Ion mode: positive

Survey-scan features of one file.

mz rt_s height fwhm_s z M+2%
488.357 382 3.0e5 3 1 3
493.312 382 2.1e5 3 1 3
421.233 382 9.8e4 3 1 -
399.251 382 3.1e4 3 - -
471.330 382 3.1e4 3 - -
332.332 382 5.2e4 3 1 -
400.345 382 1.9e6 3 1 2
444.332 382 1.5e5 3 1 2
400.546 382 9.3e4 3 1 -
427.306 382 4.0e4 3 - -
400.705 382 2.9e4 2 - -
405.261 383 2.7e5 3 1 2
449.289 383 2.3e5 3 1 2
361.235 383 1.7e5 4 1 3
383.278 383 2.7e4 3 - -
317.208 383 2.1e4 4 1 -
284.330 386 2.0e4 3 - -
259.631 386 6.4e4 3 2 -
518.257 386 4.7e4 3 1 -
480.310 387 8.5e5 3 1 -
502.289 387 6.5e4 3 1 -
475.212 387 5.6e4 3 - -
462.298 387 4.8e4 3 1 -
480.530 387 4.2e4 3 1 -
339.289 387 3.6e4 3 1 4
440.312 387 1.0e5 3 1 2
372.349 388 5.6e4 3 1 2
606.307 388 2.8e4 3 1 6
426.359 388 1.8e6 3 1 2
522.359 388 1.3e6 3 1 2
544.337 388 3.0e5 3 1 3
280.657 388 1.5e5 3 2 -
426.569 388 8.5e4 3 1 -
522.589 388 6.1e4 3 1 -
426.731 388 3.1e4 2 1 -
448.340 388 3.1e4 3 - -
438.301 389 1.3e6 3 1 -
460.281 389 7.1e4 3 1 -
438.511 389 6.5e4 3 1 -
476.246 389 4.3e4 3 1 -
433.201 389 3.7e4 3 1 -
504.343 389 3.7e4 3 1 -
482.361 389 1.9e5 3 1 2
104.106 389 9.1e4 5 1 -
238.627 389 7.0e4 2 2 -
260.658 389 2.8e4 4 - -
476.372 389 2.0e4 3 1 -
530.326 390 6.9e4 3 1 -
214.920 391 9.0e5 1 - -
84.960 391 7.3e5 1 - -
344.879 391 1.6e5 2 - -
298.043 391 2.6e4 1 - -
284.297 391 2.3e4 1 - -
572.371 391 2.8e4 3 1 7
383.206 393 2.4e5 3 1 2
353.353 393 1.9e4 3 1 -
411.094 393 2.8e4 3 1 18
452.374 395 5.8e4 3 1 -
326.379 396 2.1e4 3 1 -
466.326 396 3.1e4 4 1 -
464.315 398 4.6e5 3 1 -
486.294 398 3.0e4 3 1 -
251.636 398 2.7e4 3 2 -
502.261 398 1.8e4 3 1 -
464.531 398 1.8e4 2 - -
508.377 398 6.6e4 3 1 -
414.357 398 2.7e4 3 1 -
459.219 398 2.4e4 3 1 -
358.368 398 9.7e4 3 1 3
548.371 399 2.0e4 3 1 5
506.358 399 2.7e4 3 1 -
368.352 400 3.9e4 3 - -
510.355 401 2.3e4 3 1 -
327.252 402 8.6e5 3 1 1
283.223 402 2.5e5 3 1 1
371.276 402 7.0e4 3 1 2
305.269 402 5.8e4 3 1 2
349.294 402 3.1e4 3 - -
350.325 402 2.1e4 3 1 -
452.312 404 2.2e4 4 1 -
452.313 411 4.2e4 3 1 -
360.361 411 2.1e4 3 1 -
428.376 412 2.2e6 3 1 3
428.584 412 1.1e5 3 1 -
428.749 412 4.0e4 2 1 -
450.357 412 6.5e4 3 1 -
482.322 413 8.0e4 3 1 3
341.306 413 5.2e4 3 1 -
524.370 414 7.4e4 3 1 3
454.391 415 3.8e5 3 1 3
400.378 417 3.9e4 3 1 3
480.405 420 1.9e4 4 1 -
425.215 420 2.3e5 3 1 -
214.920 421 8.8e5 1 1 -
84.960 421 6.9e5 1 - -
782.565 421 5.4e4 3 1 -
725.554 421 4.0e4 3 1 -
260.641 422 1.2e5 2 2 -
482.546 422 1.1e5 3 1 -
520.271 422 8.1e4 3 1 -
477.230 422 4.8e4 3 1 -
501.298 422 3.8e4 3 2 -
538.244 422 1.9e4 3 1 36
482.326 422 2.6e6 3 1 2
504.307 422 2.9e5 3 1 -
464.315 422 1.7e5 3 1 3
341.307 422 1.3e5 3 1 -
482.721 422 4.3e4 3 - -
269.643 422 2.0e4 4 2 -
546.353 423 7.6e5 3 1 3
546.589 423 3.0e4 2 - -
562.325 423 2.9e4 3 1 9
522.318 423 2.8e4 3 2 -
487.279 423 2.4e4 3 - -
524.372 423 2.2e6 3 1 2
524.602 423 8.5e4 3 1 -
524.785 423 2.7e4 2 - -
281.662 423 1.1e5 3 2 -
608.324 423 2.8e4 3 1 7
104.106 424 9.2e4 4 1 -
508.340 428 5.3e4 3 1 3
425.266 428 3.0e4 3 1 -
550.388 429 5.5e4 3 1 4
303.231 433 2.5e4 3 1 -
725.555 433 6.4e4 3 1 9
504.279 433 4.3e4 3 1 -
490.326 433 3.3e4 3 1 -
461.234 433 2.7e4 3 1 -
780.550 433 2.4e4 3 1 -
485.300 433 1.8e4 3 2 -
466.330 434 2.3e6 3 1 12
488.312 434 2.4e5 3 1 -
466.549 434 1.2e5 3 1 -
252.643 434 6.7e4 3 2 -
466.721 434 4.5e4 3 1 -
294.315 434 3.0e4 3 1 -
466.832 434 2.3e4 2 1 -
530.356 434 4.1e4 3 1 -
508.378 435 1.8e5 3 1 -
532.380 435 9.4e4 5 1 -
526.314 435 3.4e4 9 - -
510.391 435 2.4e5 3 1 3
379.283 435 3.5e4 3 1 4
401.265 435 2.2e4 3 1 -
456.404 435 5.5e5 3 1 3
456.622 435 2.3e4 2 - -
478.386 435 2.0e4 3 1 6
104.106 436 3.0e4 4 1 -
485.112 436 2.7e4 3 1 24
482.420 437 8.2e4 3 1 3
492.345 439 4.6e4 3 - -
735.417 444 2.2e4 2 1 11
329.246 448 2.8e5 3 1 2
367.194 448 6.2e4 3 1 -
385.167 448 2.7e4 3 1 36
373.210 448 2.2e4 3 1 -
311.236 448 1.8e4 3 1 -
214.920 450 8.2e5 2 - -
84.960 450 6.3e5 1 - -
744.583 452 2.1e4 17 - -
735.398 453 8.1e5 3 1 11
735.671 453 2.1e4 2 - -
719.427 454 4.3e6 3 1 13
742.501 454 6.6e5 2 1 -
719.696 454 3.1e5 3 1 3
307.127 454 1.6e5 3 1 2
719.802 454 1.2e5 2 - -
719.910 454 1.0e5 3 1 -
720.042 454 7.5e4 3 1 -
368.199 454 3.5e4 3 2 -
455.181 454 2.9e4 3 1 -
721.185 454 2.1e4 3 - -
377.184 454 2.0e4 3 2 -
714.469 454 7.4e5 2 1 7
473.193 454 5.3e5 2 1 3
714.737 454 3.2e4 2 1 -
473.413 454 2.0e4 2 - -
484.436 454 5.5e4 3 1 -
510.451 455 1.9e4 3 1 -
287.236 455 1.3e5 3 - -
741.403 455 3.3e4 2 - -
259.166 455 2.5e4 3 1 -
221.151 455 2.0e4 3 1 -
118.065 455 1.8e4 205 - -
305.248 455 1.5e6 3 1 1
717.409 455 5.2e5 2 1 -
703.572 455 1.7e5 44 1 -
361.165 455 1.1e5 3 1 34
343.193 455 9.6e4 3 1 2
349.211 455 6.4e4 3 1 -
269.227 455 4.3e4 3 - -
766.568 455 3.8e4 3 1 -
733.380 455 2.8e4 3 1 -
305.562 455 2.5e4 2 - -
259.170 455 2.4e4 2 1 -
221.154 455 2.2e4 3 1 -
270.279 456 3.1e4 3 - -
282.277 457 2.9e4 4 1 -
313.272 457 1.9e4 3 1 -
368.426 458 1.3e5 3 1 2
331.264 459 9.2e4 2 1 3
263.237 461 1.0e5 3 1 -
337.168 461 6.5e4 3 1 36
313.272 464 9.3e4 3 1 3
282.222 468 2.2e5 2 1 1
584.474 468 1.9e4 3 1 -
488.358 468 3.3e4 77 - -
413.325 469 4.6e5 3 1 2
413.528 469 2.0e4 2 - -
339.287 469 3.4e4 3 1 -
357.299 469 2.0e4 3 1 -
540.443 469 2.0e4 3 1 -
512.502 470 2.7e4 3 1 5
307.263 471 2.1e4 3 1 -
559.130 473 3.3e4 3 1 29
141.983 473 3.8e4 32 - -
90.507 475 4.4e4 28 - -
139.987 476 1.2e5 27 - -
565.365 476 3.5e4 3 1 8
494.359 479 4.7e4 4 1 -
279.092 480 2.3e4 100 - -
125.987 480 2.7e4 1 - -
284.297 480 2.1e4 2 - -
760.586 481 3.6e5 44 1 6
758.567 481 1.0e5 43 1 -
786.600 481 9.8e4 45 1 -
697.525 481 6.5e4 11 1 6
744.585 481 5.0e4 43 1 -
333.279 481 4.7e4 3 1 -
756.551 481 4.6e4 32 1 -
788.615 481 3.9e4 47 1 -
520.375 481 2.4e4 3 1 -
389.197 481 2.1e4 3 1 39
377.241 481 2.1e4 3 1 -
718.572 481 2.0e4 45 1 16
746.595 481 1.9e4 44 1 -
675.542 481 6.3e4 11 1 -
406.329 482 1.5e5 5 1 2
338.342 482 9.4e4 4 1 2
705.586 482 3.5e4 42 1 -
540.534 483 2.1e4 3 1 7
197.172 485 2.3e4 60 - -
395.219 486 2.0e4 3 1 38
196.171 487 2.1e5 60 - -
198.185 487 7.2e4 60 - -
537.340 489 3.4e4 53 1 -
701.557 489 2.6e4 14 1 -
625.391 489 1.9e4 38 1 7
782.565 489 5.1e5 15 1 12
725.554 489 1.9e5 23 1 25
808.582 489 1.5e5 13 1 -
780.551 489 1.4e5 13 1 -
804.551 489 7.7e4 8 1 -
766.568 489 7.3e4 7 1 -
810.595 489 6.6e4 23 1 10
806.564 489 5.8e4 16 1 -
778.535 489 5.4e4 8 1 -
723.539 489 4.1e4 9 1 -
768.579 489 3.2e4 13 1 -
752.522 489 2.9e4 17 1 -
581.365 489 2.7e4 42 1 -
740.554 489 2.6e4 7 1 25
754.534 489 2.6e4 12 1 -
832.580 489 1.9e4 21 1 -
850.552 489 1.8e4 7 1 16
493.312 490 4.3e4 65 1 4
310.309 493 2.9e4 4 1 -
284.295 494 3.4e4 3 1 -
473.300 494 4.0e4 3 1 4
451.317 494 2.0e4 3 1 4
663.453 508 1.9e4 14 - -
708.505 508 1.8e4 14 - -
688.534 509 1.9e4 4 1 8
644.509 510 2.3e4 4 1 -
209.203 510 2.1e4 3 - -
284.297 510 2.1e4 2 1 -
441.353 511 5.2e4 3 1 4
605.438 511 3.3e4 4 1 -
600.482 511 2.3e4 4 1 7
561.412 511 3.7e4 4 1 5
556.457 511 2.0e4 4 1 -
517.386 512 2.7e4 4 1 4
391.284 515 6.7e4 4 1 7
413.474 515 2.4e4 2 1 -
413.266 516 5.4e5 3 1 2
234.040 520 2.1e4 145 1 -
338.342 526 2.8e5 3 1 2
520.509 534 3.3e4 7 - -
560.500 535 2.2e4 7 1 -
147.931 541 1.9e4 65 - -
284.297 570 2.3e4 1 - -
531.405 573 1.2e5 3 1 8
553.392 574 3.1e5 4 1 6
531.410 574 1.2e5 4 1 8
125.084 601 2.4e4 166 - -
558.485 609 2.9e4 4 1 6
429.373 613 3.5e4 5 - -
430.378 613 2.0e4 5 1 -
216.917 630 2.8e4 2 - -
370.357 630 1.8e4 1 - -
124.088 631 3.2e5 6 - -
102.128 634 2.5e4 6 1 -
144.982 635 1.9e6 2 1 43
103.956 635 1.2e6 2 1 37
493.312 635 8.7e4 3 1 -
537.340 635 8.5e4 2 1 4
581.367 635 7.5e4 2 1 -
449.288 635 6.5e4 3 1 4
413.266 635 5.9e4 2 - -
625.392 635 5.1e4 2 1 -
405.260 635 4.7e4 3 1 -
147.103 635 3.8e4 2 - -
118.122 635 2.9e4 6 - -
158.963 635 2.9e4 3 - -
669.416 635 2.8e4 2 1 -
106.059 635 2.6e4 1 - -
125.086 635 2.3e4 5 - -
361.234 635 2.1e4 2 - -
165.113 635 2.8e4 1 - -
725.553 636 8.4e5 1 1 -
850.552 636 5.1e5 1 1 9
876.568 636 2.3e5 1 1 -
848.540 636 2.1e5 1 1 -
798.541 636 1.7e5 1 1 -
878.581 636 1.1e5 1 - -
824.550 636 1.0e5 1 - -
822.528 636 6.1e4 2 1 -
874.554 636 6.0e4 1 - -
230.141 636 5.7e4 2 - -
349.183 636 5.5e4 2 - -
793.554 636 4.8e4 2 - -
828.548 636 4.4e4 2 1 -
261.130 636 3.7e4 3 - -
305.155 636 3.4e4 2 - -
782.565 636 2.4e6 2 1 -
808.582 636 1.3e6 1 1 -
780.551 636 1.2e6 2 1 -
810.596 636 9.0e5 2 1 13
806.567 636 5.3e5 2 1 -
754.537 636 2.3e5 2 1 -
768.577 636 1.8e5 2 1 -
832.578 636 1.6e5 2 1 -
756.550 636 1.4e5 1 - -
766.570 636 1.4e5 2 1 -
834.591 636 8.0e4 2 - -
782.851 636 7.8e4 1 - -
804.552 636 5.9e4 2 1 -
723.494 636 3.1e4 2 - -
816.586 636 2.3e4 2 1 -
818.598 636 1.9e4 2 1 -
784.580 636 9.9e5 2 1 -
214.917 636 3.0e5 2 - -
758.849 636 6.9e4 2 - -
724.519 636 6.7e4 2 - -
770.596 636 5.8e4 2 - -
344.873 636 4.7e4 1 - -
778.552 636 3.8e4 1 1 -
728.557 636 3.8e4 2 - -
742.554 636 3.8e4 2 - -
757.541 636 3.7e4 2 - -
786.881 636 3.6e4 1 - -
844.534 636 3.6e4 2 1 -
232.927 636 3.4e4 1 - -
474.832 636 3.3e4 1 - -
764.546 636 3.3e4 2 1 -
198.940 636 2.9e4 2 - -
791.559 636 2.8e4 1 2 -
751.050 636 2.7e4 1 1 -
836.613 636 2.6e4 2 1 -
830.560 636 2.5e4 2 1 -
494.809 636 2.2e4 1 - -
793.070 636 2.0e4 2 1 -
780.056 636 2.0e4 1 1 -
764.054 636 2.0e4 1 - -
760.586 636 4.6e6 2 1 6
758.567 636 2.6e6 2 1 -
786.600 636 2.0e6 2 1 -
703.572 636 1.2e6 2 1 24
788.613 636 9.3e5 2 1 5
732.555 636 4.1e5 2 1 -
744.582 636 3.1e5 2 1 -
399.768 636 2.7e5 2 2 -
746.593 636 2.6e5 2 1 11
478.329 636 2.2e5 2 1 -
734.566 636 2.2e5 2 1 -
371.264 636 1.9e5 2 2 -
760.863 636 1.6e5 2 1 -
398.762 636 1.5e5 2 2 -
702.541 636 1.3e5 2 - -
412.776 636 1.2e5 2 2 -
813.680 636 1.2e5 2 1 16
504.344 636 9.1e4 2 1 -
718.570 636 7.9e4 2 1 32
774.609 636 6.8e4 2 1 -
770.607 636 6.8e4 3 1 110
413.785 636 6.7e4 2 2 -
372.270 636 6.7e4 2 2 -
411.769 636 6.1e4 2 2 -
750.535 636 6.0e4 2 1 -
184.073 636 5.8e4 2 - -
